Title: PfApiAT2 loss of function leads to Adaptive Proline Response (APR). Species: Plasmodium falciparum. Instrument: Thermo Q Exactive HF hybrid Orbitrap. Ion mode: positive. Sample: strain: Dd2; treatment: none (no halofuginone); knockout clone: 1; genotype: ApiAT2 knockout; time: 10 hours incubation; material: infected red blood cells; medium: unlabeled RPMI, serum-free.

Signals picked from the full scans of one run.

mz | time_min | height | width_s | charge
296.065 | 10.59 | 5.5e5 | 4 | -
186.213 | 10.59 | 5.4e5 | 7 | -
214.080 | 10.59 | 3.9e5 | 37 | -
102.128 | 10.60 | 1.6e6 | 5 | -
72.081 | 10.60 | 1.5e6 | 5 | -
112.112 | 10.60 | 1.3e6 | 2 | -
104.107 | 10.61 | 2.3e6 | 1 | 1
125.986 | 10.61 | 1.2e6 | 9 | -
280.091 | 10.61 | 2.9e6 | 5 | 1
247.212 | 10.61 | 1.4e6 | 6 | 1
72.081 | 10.62 | 2.6e6 | 1 | -
104.107 | 10.62 | 2.1e6 | 1 | -
260.114 | 10.63 | 6.5e5 | 4 | -
112.112 | 10.63 | 3.7e6 | 2 | -
214.100 | 10.63 | 3.9e5 | 16 | -
233.197 | 10.64 | 3.8e5 | 5 | -
75.092 | 10.64 | 1.3e6 | 3 | -
130.142 | 10.65 | 1.6e6 | 2 | -
214.100 | 10.66 | 4.3e5 | 5 | -
186.214 | 10.67 | 5.1e5 | 8 | -
84.081 | 10.67 | 5.7e5 | 10 | -
228.134 | 10.67 | 2.8e5 | 5 | -
246.090 | 10.67 | 2.8e5 | 6 | -
130.142 | 10.68 | 2.9e6 | 9 | -
203.223 | 10.68 | 2.3e6 | 6 | -
230.117 | 10.68 | 4.8e5 | 10 | -
130.135 | 10.68 | 3.8e5 | 3 | -
147.170 | 10.69 | 1.2e6 | 13 | 1
168.147 | 10.70 | 2.4e6 | 7 | 1
75.092 | 10.70 | 1.6e6 | 10 | -
146.367 | 10.70 | 3.7e5 | 10 | -
148.171 | 10.70 | 9.6e5 | 9 | -
146.170 | 10.70 | 2.3e6 | 6 | -
146.176 | 10.71 | 4.4e5 | 4 | -
146.174 | 10.71 | 7.0e5 | 9 | -
185.116 | 10.71 | 4.0e5 | 7 | -
248.090 | 10.71 | 3.7e5 | 6 | -
146.159 | 10.72 | 2.5e6 | 5 | -
160.023 | 10.73 | 4.1e5 | 126 | -
84.960 | 10.74 | 6.3e5 | 50 | -
186.213 | 10.74 | 4.8e5 | 5 | -
214.099 | 10.74 | 3.4e5 | 3 | -
160.181 | 10.75 | 1.3e6 | 9 | -
347.228 | 10.75 | 4.1e5 | 5 | -
146.159 | 10.76 | 2.0e6 | 5 | -
214.100 | 10.77 | 4.5e5 | 6 | -
146.159 | 10.78 | 2.0e6 | 6 | -
146.160 | 10.78 | 2.1e6 | 2 | -
186.215 | 10.78 | 5.6e5 | 3 | -
364.718 | 10.78 | 2.8e5 | 5 | 2
125.986 | 10.79 | 1.4e6 | 21 | -
214.079 | 10.79 | 3.6e5 | 5 | -
163.133 | 10.80 | 2.6e6 | 17 | -
289.158 | 10.80 | 1.3e6 | 5 | 2
116.071 | 10.80 | 9.7e5 | 43 | -
619.018 | 10.80 | 8.1e5 | 3 | 3
203.186 | 10.80 | 5.6e5 | 6 | -
214.099 | 10.81 | 4.0e5 | 7 | -
130.142 | 10.81 | 1.5e6 | 1 | -
186.213 | 10.82 | 4.9e5 | 8 | -
75.092 | 10.82 | 8.6e5 | 1 | -
118.086 | 10.86 | 1.3e6 | 4 | -
186.230 | 10.86 | 5.3e5 | 21 | -
187.218 | 10.86 | 2.7e5 | 5 | -
75.092 | 10.89 | 6.3e5 | 2 | -
112.112 | 10.90 | 3.1e6 | 1 | -
236.168 | 10.90 | 5.7e5 | 4 | -
77.039 | 10.90 | 2.7e5 | 4 | -
214.099 | 10.91 | 4.0e5 | 16 | -
102.128 | 10.91 | 1.7e6 | 16 | -
146.159 | 10.91 | 1.2e6 | 7 | -
112.112 | 10.94 | 3.2e6 | 3 | -
124.087 | 10.94 | 5.7e5 | 12 | -
146.173 | 10.96 | 7.6e5 | 8 | -
214.081 | 10.97 | 3.4e5 | 8 | -
321.700 | 10.97 | 1.4e6 | 4 | 2
146.159 | 10.97 | 8.8e5 | 5 | -
186.215 | 10.97 | 4.3e5 | 4 | -
112.112 | 10.98 | 2.8e6 | 2 | -
293.189 | 10.98 | 1.9e6 | 4 | 2
125.986 | 10.98 | 1.2e6 | 4 | -
75.100 | 10.99 | 8.3e5 | 4 | -
350.720 | 11.01 | 5.8e5 | 5 | 2
246.181 | 11.01 | 3.8e6 | 5 | 1
118.086 | 11.01 | 1.4e6 | 1 | -
102.128 | 11.02 | 1.7e6 | 47 | -
123.595 | 11.02 | 8.7e5 | 4 | -
104.107 | 11.03 | 2.0e6 | 2 | 1
159.969 | 11.03 | 3.9e5 | 5 | -
184.986 | 11.03 | 3.7e5 | 3 | -
146.980 | 11.03 | 3.1e5 | 4 | -
72.081 | 11.03 | 2.0e6 | 2 | -
144.982 | 11.03 | 8.1e5 | 5 | -
140.961 | 11.03 | 6.1e5 | 3 | -
181.988 | 11.03 | 4.4e5 | 3 | -
143.959 | 11.03 | 2.9e5 | 3 | -
72.081 | 11.05 | 2.8e6 | 2 | -
163.133 | 11.05 | 2.2e6 | 66 | -
124.087 | 11.05 | 5.1e5 | 26 | -
148.171 | 11.05 | 3.1e5 | 10 | -
